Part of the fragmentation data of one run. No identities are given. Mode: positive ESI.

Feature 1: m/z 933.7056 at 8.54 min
strong (>30%): 851.7153

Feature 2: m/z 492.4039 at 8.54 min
strong (>30%): 102.1287 492.4041
medium (5-30%): 60.0844 363.1761 475.3056
weak (<5%): 100.1103

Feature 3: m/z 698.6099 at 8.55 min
strong (>30%): 369.3513 698.6047
medium (5-30%): 295.2277 663.5740
weak (<5%): 147.1165 161.1315 233.2279 243.2120 257.2233 277.2122 287.2709 680.6028

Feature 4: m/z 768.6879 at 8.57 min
strong (>30%): 768.6785
medium (5-30%): 88.1144 184.0753 310.3039 361.2736 369.3418
weak (<5%): 627.5001 627.5284

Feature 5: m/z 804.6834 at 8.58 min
strong (>30%): 413.2661 414.2718 804.6730
medium (5-30%): 184.0712 621.4866 745.4749
weak (<5%): 100.1125 605.5364 668.5607 744.5541 744.5869 745.5093

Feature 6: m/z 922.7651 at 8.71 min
strong (>30%): 837.6847 922.7703
medium (5-30%): 577.5204 589.4864 615.4792 747.6174 778.6230 871.7357
weak (<5%): 184.0743 491.3722 587.5101 605.4639 615.4987 631.5092 654.6295 747.5831 862.6276 887.7214

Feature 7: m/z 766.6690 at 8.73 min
strong (>30%): 766.6694
medium (5-30%): 88.1121
weak (<5%): 184.0787 577.5205 581.5433

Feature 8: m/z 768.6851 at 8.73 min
strong (>30%): 768.6843
medium (5-30%): 88.1131
weak (<5%): 102.1292 184.0728 310.3117 363.2986 389.2990 627.5482

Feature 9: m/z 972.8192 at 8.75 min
strong (>30%): 88.1143

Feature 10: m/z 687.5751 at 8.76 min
strong (>30%): 405.2966

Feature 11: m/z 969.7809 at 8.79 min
strong (>30%): 969.7847
weak (<5%): 59.0619 282.2771 911.7211

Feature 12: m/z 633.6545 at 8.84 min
strong (>30%): 264.2689 265.2727 615.6230
medium (5-30%): 252.2695 282.2784 283.2797
weak (<5%): 253.2742 369.3820 602.6299 603.6309 631.6414

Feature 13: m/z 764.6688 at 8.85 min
strong (>30%): 579.5311
medium (5-30%): 100.1151 102.1282 184.0746 632.6324 764.6594 764.6780
weak (<5%): 704.5737

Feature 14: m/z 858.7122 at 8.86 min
strong (>30%): 841.6857 858.7126
medium (5-30%): 184.0698 397.3867 547.4772 585.4406 587.4708 763.4811
weak (<5%): 575.5043 763.5007

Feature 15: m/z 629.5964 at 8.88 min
strong (>30%): 629.5989
medium (5-30%): 556.5050

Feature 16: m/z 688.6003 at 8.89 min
strong (>30%): 688.5972
weak (<5%): 133.0862 177.1174 671.4910

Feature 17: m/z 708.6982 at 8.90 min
strong (>30%): 411.3479 435.3478 575.5024 708.6968
medium (5-30%): 59.0641 409.3356 437.3658 463.3759 491.4034 519.4370 521.4630 547.4642 549.4907 603.5323 691.6107
weak (<5%): 263.2332 609.6424 632.6238

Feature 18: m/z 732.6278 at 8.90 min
strong (>30%): 184.0747 547.3436 672.6156 732.6299
medium (5-30%): 133.0874 177.1084 177.1202 184.0676 369.3441 411.3584 459.3410 549.5089

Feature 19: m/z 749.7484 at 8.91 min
strong (>30%): 632.6346 650.6428 749.7486
medium (5-30%): 264.2692 433.3564 614.6166
weak (<5%): 59.0605 282.2756 432.3561

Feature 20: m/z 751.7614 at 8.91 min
strong (>30%): 634.6338 751.7657
medium (5-30%): 88.1124 89.1141 102.1270 265.2728 361.2782 432.3478 633.6351 651.6625 652.6395 652.6700
weak (<5%): 264.2704 433.3447 651.6366

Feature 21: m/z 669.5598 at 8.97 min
strong (>30%): 369.3501 669.5645
medium (5-30%): 259.2390 301.2126
weak (<5%): 119.0841 189.1616 367.3422

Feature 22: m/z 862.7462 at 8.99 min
strong (>30%): 549.4847 827.7060
medium (5-30%): 573.4871 575.4847 617.5110 686.6397 761.6052 804.5635 809.6962
weak (<5%): 243.2142 261.2197 809.6700

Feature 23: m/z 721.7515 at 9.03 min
strong (>30%): 369.3532 370.3538 704.5646
medium (5-30%): 59.0641 88.1120 243.2056 317.2153 369.3319 580.5353 604.6288 686.6089 704.6035 721.7565
weak (<5%): 161.1356 165.1611 259.2346 300.2031 686.5685

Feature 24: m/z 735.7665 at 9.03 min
strong (>30%): 367.2180 464.3963 576.5063
medium (5-30%): 339.2692 435.3534 436.3451 437.3738 438.3710 439.3685 461.3688 462.3448 462.3683 463.3764 574.4922 575.5076 602.5097 700.5930 718.6104

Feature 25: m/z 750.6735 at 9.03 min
strong (>30%): 88.1123
medium (5-30%): 432.3658 709.3865 715.5764

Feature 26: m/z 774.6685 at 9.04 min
strong (>30%): 184.0738 221.0851 689.5679
medium (5-30%): 184.0673 222.0846 295.1064 297.1040 369.1058 369.1248 370.1143 371.1170 756.5471
weak (<5%): 88.1125 281.0407

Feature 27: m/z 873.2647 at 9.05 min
strong (>30%): 184.0736 855.7391 873.2690
medium (5-30%): 59.0648 785.6013

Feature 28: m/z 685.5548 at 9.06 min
strong (>30%): 468.4147 685.5550
medium (5-30%): 411.3524 439.3756 440.3796 467.4050 496.4555
weak (<5%): 299.1983 317.2058 317.2204 412.3449 467.4264 495.4533

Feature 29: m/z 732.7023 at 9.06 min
strong (>30%): 184.0743 732.6939
medium (5-30%): 88.1118 89.0638 133.0886 177.1192 369.3466 370.3523 371.3535 547.3007 547.3291
weak (<5%): 85.1143

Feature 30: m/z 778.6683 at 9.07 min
strong (>30%): 743.6223 778.6636
medium (5-30%): 100.1140 473.3303 473.3492 725.5948
weak (<5%): 88.1130 102.1247 193.0140 221.0436 237.0464 461.3015 491.3298 577.4978 579.5312 595.4971 713.5800 731.5857

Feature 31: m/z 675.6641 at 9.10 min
strong (>30%): 640.6280
medium (5-30%): 360.3526 675.6670
weak (<5%): 658.6333

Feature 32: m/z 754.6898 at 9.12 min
strong (>30%): 754.6840
medium (5-30%): 88.1124 523.4549 551.4850
weak (<5%): 88.0788 89.0810 495.4283 523.4791 551.5040

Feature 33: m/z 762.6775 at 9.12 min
strong (>30%): 184.0725 680.6165 680.6446
medium (5-30%): 100.1135 185.0819 413.2620 465.3918 702.5936
weak (<5%): 663.4640

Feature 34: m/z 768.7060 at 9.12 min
strong (>30%): 88.1154 184.0723 579.5300 627.5355
medium (5-30%): 102.1292 131.0719 203.1785 310.3133

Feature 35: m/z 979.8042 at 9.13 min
strong (>30%): 894.6868 919.6079 979.7974
medium (5-30%): 59.0631

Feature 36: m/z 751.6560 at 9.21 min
strong (>30%): 88.1150
medium (5-30%): 59.0625

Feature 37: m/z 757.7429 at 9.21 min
strong (>30%): 757.7460
medium (5-30%): 100.1125 337.2429 338.2462 697.5891
weak (<5%): 55.0578 83.0844 184.0727 397.2965 398.2926 417.3139 637.5460 696.5864 697.6217

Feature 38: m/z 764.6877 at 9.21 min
strong (>30%): 764.6908
medium (5-30%): 100.1141 369.3555 579.5381 682.6289 702.6059
weak (<5%): 102.1276 184.0822 343.2517 413.2587 466.3912 537.4943 546.4645 679.6182 681.6343 702.5880 704.5893 704.6203

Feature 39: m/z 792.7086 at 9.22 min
strong (>30%): 792.7034
medium (5-30%): 100.1120 369.3562 620.4562 696.5864 732.5511 756.5961
weak (<5%): 88.1184 184.0715 648.5104 651.5322

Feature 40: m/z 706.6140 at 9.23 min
strong (>30%): 369.3511 671.5833
medium (5-30%): 161.1296 175.1465 367.3324
weak (<5%): 135.1200 149.1358 184.0708 189.1606 303.2389 321.3336 367.3543

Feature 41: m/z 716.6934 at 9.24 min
strong (>30%): 716.6967
medium (5-30%): 59.0631

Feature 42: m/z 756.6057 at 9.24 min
strong (>30%): 756.6100
medium (5-30%): 337.2405 696.5820
weak (<5%): 100.1102 184.0702 397.2976 696.5462

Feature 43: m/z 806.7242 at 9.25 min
strong (>30%): 88.1119 184.0720 549.5085 575.5023 702.5990
medium (5-30%): 339.2921 343.2552 414.2627 453.3619 495.4505 519.4461 521.4656 577.5225 603.5389 623.4885 747.4856
weak (<5%): 102.1298 416.2894

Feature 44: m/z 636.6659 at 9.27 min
strong (>30%): 636.6683
medium (5-30%): 268.2970 368.3913 618.6343 618.6554
weak (<5%): 368.3818

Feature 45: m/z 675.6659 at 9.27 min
strong (>30%): 640.6302
medium (5-30%): 360.3524 675.6687
weak (<5%): 658.6389

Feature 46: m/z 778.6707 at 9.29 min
strong (>30%): 778.6706
medium (5-30%): 473.3304 743.6250
weak (<5%): 100.1124 193.0135 209.0104 221.0480 237.0433 332.1533 369.3501 461.2957 579.5442 725.6100 743.5845 760.5175 760.6694 761.6079 761.6473

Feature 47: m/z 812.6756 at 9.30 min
strong (>30%): 812.6665
medium (5-30%): 184.0715 491.4136 601.5192 795.6473
weak (<5%): 173.1260 197.0833 465.3896 493.4267 515.4085 515.4283 545.4584 547.4860 595.4597 597.4806 599.4838 599.5156 623.5176

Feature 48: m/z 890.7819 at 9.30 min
strong (>30%): 855.7422 890.7767
medium (5-30%): 261.2224 573.4889 575.4983 576.5083 577.5234 591.4929 592.5041 599.5018 603.5330 616.5063 837.7325 873.7242
weak (<5%): 317.2492 593.4967 601.5174 617.5072

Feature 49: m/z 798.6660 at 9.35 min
strong (>30%): 575.5040 798.6612
medium (5-30%): 391.2839 501.3969 525.3914
weak (<5%): 88.1131 149.0230 161.1320 167.0322 184.0740 279.1614 313.2715 527.3997 713.5728 713.5956 738.4525 780.5765

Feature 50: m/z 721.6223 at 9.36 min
strong (>30%): 721.6235
medium (5-30%): 59.0614 451.2289
weak (<5%): 59.0663 580.5463

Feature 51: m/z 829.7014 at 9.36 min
strong (>30%): 829.7034
medium (5-30%): 59.0637 184.0743 623.5271 646.4976
weak (<5%): 576.4997 770.4714

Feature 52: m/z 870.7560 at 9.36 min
strong (>30%): 100.1144 184.0739 561.4861 576.5071

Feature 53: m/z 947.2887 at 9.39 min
strong (>30%): 100.1146 343.2256 664.5123 947.2832

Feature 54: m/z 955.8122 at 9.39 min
strong (>30%): 955.8068
weak (<5%): 59.0613 59.0691 147.1142 603.5358 604.5010 604.5313 794.6245 878.7128

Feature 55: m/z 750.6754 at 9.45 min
strong (>30%): 750.6750
medium (5-30%): 88.1130
weak (<5%): 451.3875 477.4036 479.4149 493.4348 549.4893

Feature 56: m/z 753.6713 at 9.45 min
strong (>30%): 753.6660
medium (5-30%): 369.3430 370.3505
weak (<5%): 59.0626 59.0687 88.1118

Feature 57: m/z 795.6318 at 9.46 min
strong (>30%): 795.6306
weak (<5%): 100.1141 151.0729 197.0766 700.2827

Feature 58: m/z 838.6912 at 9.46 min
strong (>30%): 838.6890
medium (5-30%): 493.4440 551.5090 565.4661 599.4977 601.5174 761.5122 773.5364 791.5410 804.5414 821.6562
weak (<5%): 184.0715 493.4233 517.4264 541.4286 565.4891 573.4894 779.6093

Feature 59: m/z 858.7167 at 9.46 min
strong (>30%): 184.0732 547.4963 549.4897 575.5041 763.5127 841.6879
medium (5-30%): 88.1135 313.2689 549.4722 573.4742 579.5540 855.9681

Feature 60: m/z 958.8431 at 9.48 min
strong (>30%): 88.1131 551.4911 605.5505 657.5018 851.5410 923.7848 941.7471
medium (5-30%): 59.0656 465.3578 639.5146 649.5243 659.5120 821.4770

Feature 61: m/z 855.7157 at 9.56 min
strong (>30%): 770.6391 855.7127
medium (5-30%): 770.6064
weak (<5%): 59.0607 184.0759 549.5030 768.5814 770.5763 795.6425 795.6803 797.6342

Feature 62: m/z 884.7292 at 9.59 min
strong (>30%): 884.7422
medium (5-30%): 573.4939 575.5001 577.5125 599.5049
weak (<5%): 88.1117 102.1304 184.0746 569.4608 571.4784 606.5494 611.4676 783.5709 819.5848 824.5097 849.7028 867.7004

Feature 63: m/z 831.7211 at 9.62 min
strong (>30%): 831.7142
weak (<5%): 59.0617 121.1057

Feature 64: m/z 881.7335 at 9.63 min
strong (>30%): 796.6337 796.6606 822.6221 823.6635
medium (5-30%): 59.0604 576.5218 823.7012
weak (<5%): 184.0688

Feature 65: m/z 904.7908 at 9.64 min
strong (>30%): 822.6733 904.7932
medium (5-30%): 551.4976 575.5082 583.4764 591.5388 605.5174 617.5088 819.6534 821.6609 822.7151 846.6548
weak (<5%): 846.6754

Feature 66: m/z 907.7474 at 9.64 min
strong (>30%): 822.6535 907.7526
medium (5-30%): 605.5528 822.6824
weak (<5%): 59.0666 184.0735 285.2252 634.5113 847.6119

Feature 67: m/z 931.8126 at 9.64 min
strong (>30%): 59.0629 88.1085 871.6273 872.6381
medium (5-30%): 846.6815 871.6627 871.6877

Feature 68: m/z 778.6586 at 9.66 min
strong (>30%): 473.3279 479.4062 481.4272 493.4284 507.4405 519.4377 533.4551 561.4944 575.5017 589.5276 743.6232
medium (5-30%): 221.0466 461.2861 491.4068 505.4307 547.4762 603.5208 761.6890

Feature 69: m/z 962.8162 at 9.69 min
strong (>30%): 88.1136 651.5378 945.7449 945.7678
medium (5-30%): 88.0787 573.4823 601.5262 603.5410 613.4843 689.4702 822.6547 927.7711 945.8087
weak (<5%): 100.1125

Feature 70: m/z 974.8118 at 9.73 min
strong (>30%): 974.8234
medium (5-30%): 100.1128
weak (<5%): 337.2816 598.4713 608.4168 892.7028

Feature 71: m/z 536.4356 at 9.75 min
strong (>30%): 281.0519 415.0342 536.4346
medium (5-30%): 88.1181 145.1039 209.1355 444.3806 519.1350
weak (<5%): 147.0684 173.1396 326.9681

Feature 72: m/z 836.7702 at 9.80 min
strong (>30%): 836.7626
medium (5-30%): 88.1136 523.4706 549.4946 551.5120 577.5190
weak (<5%): 88.0772 184.0724 549.4713 558.4667 575.5078 605.5394 653.5823 653.6021 819.5718 819.6758 819.7092 822.6618

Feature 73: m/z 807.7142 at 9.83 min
strong (>30%): 807.7131
medium (5-30%): 184.0706 606.5473 640.5032
weak (<5%): 59.0662 510.4736

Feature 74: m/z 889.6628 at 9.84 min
strong (>30%): 889.6644
medium (5-30%): 88.1144 578.5319 602.5176
weak (<5%): 89.1173 577.5251 601.5175 602.5458

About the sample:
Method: positive mode
Run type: pooled QC
Data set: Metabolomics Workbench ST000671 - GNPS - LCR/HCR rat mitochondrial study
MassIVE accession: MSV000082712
